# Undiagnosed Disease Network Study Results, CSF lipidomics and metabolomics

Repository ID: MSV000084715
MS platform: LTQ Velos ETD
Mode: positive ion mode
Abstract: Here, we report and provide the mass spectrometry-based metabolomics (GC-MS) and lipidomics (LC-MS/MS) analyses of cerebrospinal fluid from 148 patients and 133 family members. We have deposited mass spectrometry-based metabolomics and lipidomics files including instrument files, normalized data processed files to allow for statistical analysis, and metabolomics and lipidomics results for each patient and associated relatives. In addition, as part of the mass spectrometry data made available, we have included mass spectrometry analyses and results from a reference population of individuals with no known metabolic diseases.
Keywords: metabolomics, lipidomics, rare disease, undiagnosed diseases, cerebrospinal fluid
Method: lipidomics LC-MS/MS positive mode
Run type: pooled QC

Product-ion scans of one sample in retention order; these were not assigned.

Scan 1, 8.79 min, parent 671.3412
tall, 30-100% | 369.184 / 370.187 / 371.190 / 558.211 / 559.214 / 614.274 / 615.277 / 671.339
medium, 5-30% | 181.027 / 182.030 / 245.094 / 283.110 / 283.264 / 284.114 / 313.121 / 314.124 / 315.127 / 363.172 / 557.206 / 613.269
short, 0-5% | 246.098 / 419.236

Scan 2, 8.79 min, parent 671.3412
tall, 30-100% | 614.375 / 615.285
medium, 5-30% | 283.298 / 370.197 / 558.278 / 575.390 / 593.373 / 613.426 / 639.372 / 653.484 / 654.522
short, 0-5% | 284.282 / 369.190 / 371.219 / 559.272 / 621.363

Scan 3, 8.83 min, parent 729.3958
tall, 30-100% | 671.389
medium, 5-30% | 371.315 / 669.415 / 670.427 / 711.667

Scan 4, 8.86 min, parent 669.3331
tall, 30-100% | 313.121 / 369.184 / 557.208 / 613.271 / 669.334
medium, 5-30% | 181.027 / 245.094 / 283.110
short, 0-5% | 189.032 / 227.048 / 339.173 / 353.189 / 383.199 / 501.146

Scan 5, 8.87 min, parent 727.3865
tall, 30-100% | 573.476 / 667.287 / 669.455 / 709.338
medium, 5-30% | 177.103 / 373.104 / 407.218 / 435.093 / 556.275 / 579.363 / 586.394 / 597.242 / 623.210 / 628.998 / 639.654 / 642.146 / 642.984 / 655.411 / 656.197 / 668.728 / 710.141 / 719.020

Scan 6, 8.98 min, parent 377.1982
tall, 30-100% | 359.285
medium, 5-30% | 123.058 / 177.144 / 195.161 / 197.118 / 217.240 / 223.178 / 237.209 / 291.273 / 301.262 / 315.226 / 317.206 / 319.273 / 321.292 / 331.310 / 360.262
short, 0-5% | 137.074 / 139.097 / 221.282 / 277.189 / 333.197 / 342.168

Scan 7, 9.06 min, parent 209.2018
tall, 30-100% | 149.121 / 167.136 / 191.157 / 209.198
medium, 5-30% | 139.153 / 153.086 / 163.180 / 173.115 / 177.105 / 192.196
short, 0-5% | 113.144 / 133.105 / 151.168 / 165.190

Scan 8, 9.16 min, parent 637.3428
tall, 30-100% | 353.189 / 581.285 / 637.345
medium, 5-30% | 165.032 / 241.063 / 297.126 / 525.224
short, 0-5% | 229.100 / 239.084 / 393.088 / 525.158

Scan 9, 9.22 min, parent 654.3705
tall, 30-100% | 353.215
medium, 5-30% | 90.867 / 133.087 / 184.074 / 185.079 / 265.308 / 283.266 / 309.281 / 310.187 / 310.283 / 311.288 / 354.219
short, 0-5% | 91.938 / 97.107 / 105.054 / 135.044 / 194.022 / 218.900 / 296.906 / 513.042 / 568.424

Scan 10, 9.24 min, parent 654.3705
tall, 30-100% | 637.362
medium, 5-30% | 353.242 / 569.195 / 570.077 / 594.244 / 595.287 / 610.639 / 619.336 / 635.717 / 636.582 / 645.733
short, 0-5% | 283.285 / 310.354 / 399.233 / 436.481 / 437.224 / 566.212 / 591.195 / 596.378 / 597.405 / 598.270 / 599.331

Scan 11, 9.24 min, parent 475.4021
tall, 30-100% | 146.112 / 205.149
medium, 5-30% | 131.112 / 132.096 / 237.176 / 337.194 / 443.380
short, 0-5% | 163.139 / 238.254 / 397.338

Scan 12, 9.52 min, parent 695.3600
tall, 30-100% | 184.093 / 677.296
medium, 5-30% | 184.960 / 365.177 / 450.984 / 457.321 / 467.258 / 549.428 / 565.234 / 578.945 / 607.405 / 609.174 / 610.167 / 612.898 / 619.440 / 620.599 / 621.428 / 632.220 / 635.421 / 637.010 / 663.074 / 678.684

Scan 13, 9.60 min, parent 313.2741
tall, 30-100% | 313.272
medium, 5-30% | 81.052 / 83.101 / 95.095 / 123.165 / 239.231 / 257.197 / 295.183
short, 0-5% | 71.057 / 111.085 / 125.095 / 137.129 / 139.175 / 165.156 / 169.125 / 183.213 / 207.214 / 221.262 / 225.182 / 253.138 / 267.243 / 281.258

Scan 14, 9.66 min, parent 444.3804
tall, 30-100% | 342.392 / 426.312 / 427.357
medium, 5-30% | 239.183 / 285.139 / 296.293 / 367.366 / 384.262 / 385.351 / 387.144 / 389.258 / 399.316 / 400.173 / 402.254 / 409.213
short, 0-5% | 281.117 / 314.266 / 359.227 / 386.371 / 388.412 / 397.158 / 403.322

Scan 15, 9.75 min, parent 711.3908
tall, 30-100% | 653.346
medium, 5-30% | 369.164 / 651.274 / 652.596
short, 0-5% | 447.249 / 597.401 / 693.455 / 703.145

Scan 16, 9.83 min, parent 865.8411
tall, 30-100% | 848.874
medium, 5-30% | 345.698 / 848.060
short, 0-5% | 804.834

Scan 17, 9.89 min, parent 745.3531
tall, 30-100% | 687.334
medium, 5-30% | 727.538 / 728.646
short, 0-5% | 660.364 / 684.802 / 685.599

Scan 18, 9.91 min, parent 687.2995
tall, 30-100% | 387.151 / 575.175 / 631.238
medium, 5-30% | 198.993 / 331.087 / 519.112 / 576.178 / 632.243 / 687.301
short, 0-5% | 147.118 / 239.048 / 388.154

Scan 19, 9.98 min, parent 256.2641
tall, 30-100% | 203.252 / 221.211 / 239.177
medium, 5-30% | 88.084 / 102.123 / 196.115 / 197.014 / 238.202
short, 0-5% | 111.084 / 125.160

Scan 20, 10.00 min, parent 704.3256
tall, 30-100% | 687.303 / 695.246
medium, 5-30% | 569.263 / 648.238 / 686.629 / 696.063
short, 0-5% | 355.894 / 561.400 / 619.058 / 644.323 / 651.547 / 673.215 / 685.700

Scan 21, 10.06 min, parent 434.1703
tall, 30-100% | 385.098 / 416.978
medium, 5-30% | 237.106
short, 0-5% | 415.284

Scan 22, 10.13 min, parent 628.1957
tall, 30-100% | 610.396 / 611.551
medium, 5-30% | 223.068 / 371.163 / 415.268 / 445.225 / 477.402 / 531.301 / 540.592 / 543.241 / 551.533 / 568.130 / 570.464 / 584.203 / 592.335 / 593.398
short, 0-5% | 221.177 / 243.231 / 270.306 / 442.163 / 475.391 / 565.487

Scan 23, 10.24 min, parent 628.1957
tall, 30-100% | 610.296 / 611.557
medium, 5-30% | 184.218 / 223.134 / 311.668 / 355.217 / 371.137 / 383.247 / 415.331 / 477.425 / 478.492 / 495.364 / 512.268 / 514.225 / 543.209 / 552.390 / 565.204 / 567.562 / 568.297 / 570.359 / 582.596 / 593.374

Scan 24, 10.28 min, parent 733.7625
tall, 30-100% | 716.790
medium, 5-30% | 345.696 / 716.149
short, 0-5% | 478.579

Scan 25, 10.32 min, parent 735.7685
tall, 30-100% | 133.086
medium, 5-30% | 134.089 / 140.978 / 142.880 / 177.112 / 184.056 / 230.758 / 244.997 / 526.574

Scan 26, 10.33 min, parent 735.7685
tall, 30-100% | 717.728 / 718.694
short, 0-5% | 479.578

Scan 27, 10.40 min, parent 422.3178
tall, 30-100% | 212.122 / 286.244
medium, 5-30% | 304.279
short, 0-5% | 195.070 / 403.661 / 404.338

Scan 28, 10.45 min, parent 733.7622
tall, 30-100% | 716.755
medium, 5-30% | 715.892

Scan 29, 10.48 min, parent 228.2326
tall, 30-100% | 170.162 / 175.105 / 193.236 / 211.259
medium, 5-30% | 100.120 / 102.110 / 109.058 / 116.119 / 142.133 / 152.889 / 168.038 / 169.068 / 186.171 / 187.063 / 192.200 / 210.159

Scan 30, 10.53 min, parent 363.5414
tall, 30-100% | 90.127 / 149.023 / 211.194 / 230.056 / 251.047 / 285.241 / 292.313 / 333.990

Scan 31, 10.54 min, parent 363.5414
tall, 30-100% | 99.137 / 195.234 / 247.194 / 303.013 / 304.006 / 305.050 / 317.248
medium, 5-30% | 123.103 / 132.995 / 149.097 / 169.053 / 203.157 / 251.293 / 263.205 / 275.238 / 281.129 / 307.181 / 318.971 / 321.238 / 322.344 / 327.225 / 328.161

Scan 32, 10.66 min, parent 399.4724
tall, 30-100% | 299.173 / 311.286
medium, 5-30% | 115.091 / 199.101 / 255.303 / 267.173 / 339.178 / 341.363 / 353.356 / 363.218 / 376.412 / 381.230 / 382.369
short, 0-5% | 269.209 / 273.337 / 281.278 / 295.140 / 300.330 / 325.162 / 343.326 / 357.346 / 383.420

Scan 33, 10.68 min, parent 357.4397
tall, 30-100% | 339.161

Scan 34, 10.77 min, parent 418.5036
tall, 30-100% | 376.457
medium, 5-30% | 357.441 / 375.451 / 377.460
short, 0-5% | 116.053 / 358.335

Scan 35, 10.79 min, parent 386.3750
tall, 30-100% | 369.215
medium, 5-30% | 123.027 / 255.135 / 283.199 / 299.159 / 311.260 / 312.312 / 323.100 / 326.370 / 327.135 / 328.154 / 331.239 / 341.208 / 351.173 / 368.337
short, 0-5% | 121.114 / 145.159 / 195.126 / 250.201 / 340.228 / 345.210 / 350.087

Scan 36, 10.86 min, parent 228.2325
tall, 30-100% | 169.089 / 169.991 / 193.189 / 210.163 / 211.188
medium, 5-30% | 88.126 / 102.135 / 111.120 / 116.142 / 124.126 / 128.166 / 142.147 / 168.204 / 175.217 / 182.199 / 200.220 / 201.199
short, 0-5% | 114.113 / 127.062 / 151.175 / 151.877 / 153.129

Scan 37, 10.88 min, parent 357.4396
tall, 30-100% | 297.068 / 311.343 / 339.232 / 340.232
medium, 5-30% | 113.060 / 130.119 / 209.039 / 225.148 / 227.157 / 245.127 / 247.284 / 251.248 / 265.216 / 267.156 / 269.309 / 283.097 / 299.119 / 321.252 / 322.113 / 323.123 / 325.158 / 341.199

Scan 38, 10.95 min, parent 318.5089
tall, 30-100% | 111.123
medium, 5-30% | 300.304

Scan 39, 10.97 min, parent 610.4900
tall, 30-100% | 593.495
medium, 5-30% | 311.315 / 592.887

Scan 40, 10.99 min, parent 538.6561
tall, 30-100% | 132.096 / 132.118 / 146.112 / 206.155
medium, 5-30% | 131.112 / 238.182
short, 0-5% | 164.145 / 205.149 / 207.159

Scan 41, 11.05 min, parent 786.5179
tall, 30-100% | 786.530
medium, 5-30% | 350.195 / 468.241 / 701.173 / 704.544 / 705.698 / 726.759 / 728.732 / 768.452 / 769.683
short, 0-5% | 311.375 / 467.395 / 469.210 / 480.576 / 498.785 / 502.335 / 636.573 / 699.373 / 702.207 / 724.374 / 737.686 / 742.399

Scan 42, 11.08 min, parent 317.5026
tall, 30-100% | 112.125 / 299.170
medium, 5-30% | 109.137 / 151.054 / 187.226 / 189.009 / 221.240 / 248.061 / 275.258 / 298.050

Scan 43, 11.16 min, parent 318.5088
tall, 30-100% | 97.128 / 99.093 / 128.151 / 140.135 / 157.164 / 159.206 / 160.208 / 234.288 / 258.857 / 298.146 / 300.369 / 301.197

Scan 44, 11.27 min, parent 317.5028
tall, 30-100% | 124.155 / 257.012 / 299.223
medium, 5-30% | 106.137 / 107.139 / 137.177 / 173.174 / 217.114 / 235.226 / 245.210 / 250.944 / 255.739 / 259.194 / 261.273 / 289.163

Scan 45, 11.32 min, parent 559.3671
tall, 30-100% | 503.214
medium, 5-30% | 447.212
short, 0-5% | 91.985 / 131.044 / 133.086 / 157.203 / 181.084 / 195.101 / 267.124 / 372.782 / 513.602

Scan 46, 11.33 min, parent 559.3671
tall, 30-100% | 503.275 / 541.600
medium, 5-30% | 427.246 / 429.270 / 474.683 / 499.296 / 501.265 / 523.387 / 540.756 / 542.581 / 550.189
short, 0-5% | 241.032 / 297.202 / 341.121 / 365.280 / 371.197 / 399.198 / 445.432 / 471.362 / 485.428 / 515.112 / 524.605

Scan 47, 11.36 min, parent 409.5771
tall, 30-100% | 109.097
medium, 5-30% | 108.109
short, 0-5% | 110.107 / 348.659

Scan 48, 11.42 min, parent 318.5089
tall, 30-100% | 124.154 / 255.320 / 301.160
medium, 5-30% | 81.047 / 93.128 / 144.156 / 160.905 / 165.197 / 166.201 / 169.064 / 209.050 / 261.121 / 263.097 / 267.049 / 272.220 / 283.287

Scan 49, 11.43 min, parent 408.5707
tall, 30-100% | 108.096 / 109.102
medium, 5-30% | 348.259
short, 0-5% | 366.269

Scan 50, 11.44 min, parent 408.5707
tall, 30-100% | 108.076 / 109.102 / 348.385 / 375.690
medium, 5-30% | 390.436
short, 0-5% | 107.112 / 296.181 / 349.328 / 391.380

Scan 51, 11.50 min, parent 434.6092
tall, 30-100% | 134.134
short, 0-5% | 133.128

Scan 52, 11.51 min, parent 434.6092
tall, 30-100% | 134.068
medium, 5-30% | 417.193
short, 0-5% | 133.129 / 135.076

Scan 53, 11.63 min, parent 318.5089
tall, 30-100% | 95.077 / 111.121
medium, 5-30% | 99.116 / 124.012 / 157.100 / 165.159 / 219.071 / 243.132 / 300.325 / 301.202
short, 0-5% | 121.111 / 183.141 / 248.077 / 266.329 / 271.708 / 287.709 / 315.693

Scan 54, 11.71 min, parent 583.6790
tall, 30-100% | 219.143 / 523.294 / 524.767 / 525.528 / 547.123 / 565.324 / 566.429
medium, 5-30% | 299.173 / 395.174 / 411.207 / 451.127 / 453.283 / 455.302 / 483.060 / 485.274 / 495.375 / 501.134 / 509.270 / 520.610 / 551.631 / 553.333 / 564.641

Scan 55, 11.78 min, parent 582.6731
tall, 30-100% | 522.146 / 523.143 / 524.266 / 525.067 / 564.249 / 565.290
medium, 5-30% | 354.247 / 367.327 / 409.101 / 421.102 / 451.061 / 480.924 / 495.433 / 496.933 / 497.870 / 500.672 / 519.297 / 526.261 / 546.326 / 547.141 / 553.554 / 573.847

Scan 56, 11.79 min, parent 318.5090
tall, 30-100% | 97.076 / 110.100 / 127.146 / 157.088 / 207.263 / 233.033 / 243.152 / 301.241
medium, 5-30% | 106.125 / 113.119 / 133.086 / 141.126 / 169.152 / 184.170 / 258.092 / 259.134 / 277.210

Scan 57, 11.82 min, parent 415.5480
tall, 30-100% | 115.041

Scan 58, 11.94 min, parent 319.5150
tall, 30-100% | 301.279
medium, 5-30% | 109.137 / 121.146 / 123.067 / 135.151 / 137.176 / 151.188 / 165.145 / 205.214 / 219.169 / 235.141 / 249.204 / 263.272 / 302.262
short, 0-5% | 111.102 / 163.170 / 175.228 / 189.183 / 191.192 / 207.199 / 231.153 / 273.338

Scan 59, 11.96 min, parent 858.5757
tall, 30-100% | 773.152 / 798.261 / 800.495 / 802.336 / 822.469 / 840.336
medium, 5-30% | 453.248 / 523.270 / 566.345 / 587.264 / 640.304 / 683.445 / 708.323 / 713.294 / 721.264 / 770.810 / 795.587 / 814.068 / 827.804 / 841.358 / 846.607 / 850.434

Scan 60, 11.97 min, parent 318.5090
tall, 30-100% | 95.120 / 111.148 / 316.048

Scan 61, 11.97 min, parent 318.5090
tall, 30-100% | 301.236
medium, 5-30% | 99.119 / 109.088 / 111.127 / 121.091 / 123.158 / 135.159 / 137.097 / 149.169 / 151.110 / 157.084 / 219.213 / 221.254 / 235.236 / 249.265 / 263.225 / 273.230
short, 0-5% | 205.231 / 217.147 / 237.297 / 259.051 / 283.110

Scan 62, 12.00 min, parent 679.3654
tall, 30-100% | 621.386 / 661.488 / 662.459
medium, 5-30% | 264.913 / 339.223 / 387.333 / 412.278 / 423.370 / 493.284 / 508.062 / 549.199 / 581.431 / 594.049 / 597.146 / 605.287 / 617.141 / 618.604 / 619.400 / 620.447 / 623.326 / 630.251 / 635.352

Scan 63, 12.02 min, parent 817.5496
tall, 30-100% | 576.266 / 632.330
medium, 5-30% | 219.136 / 631.674 / 688.295
short, 0-5% | 800.695
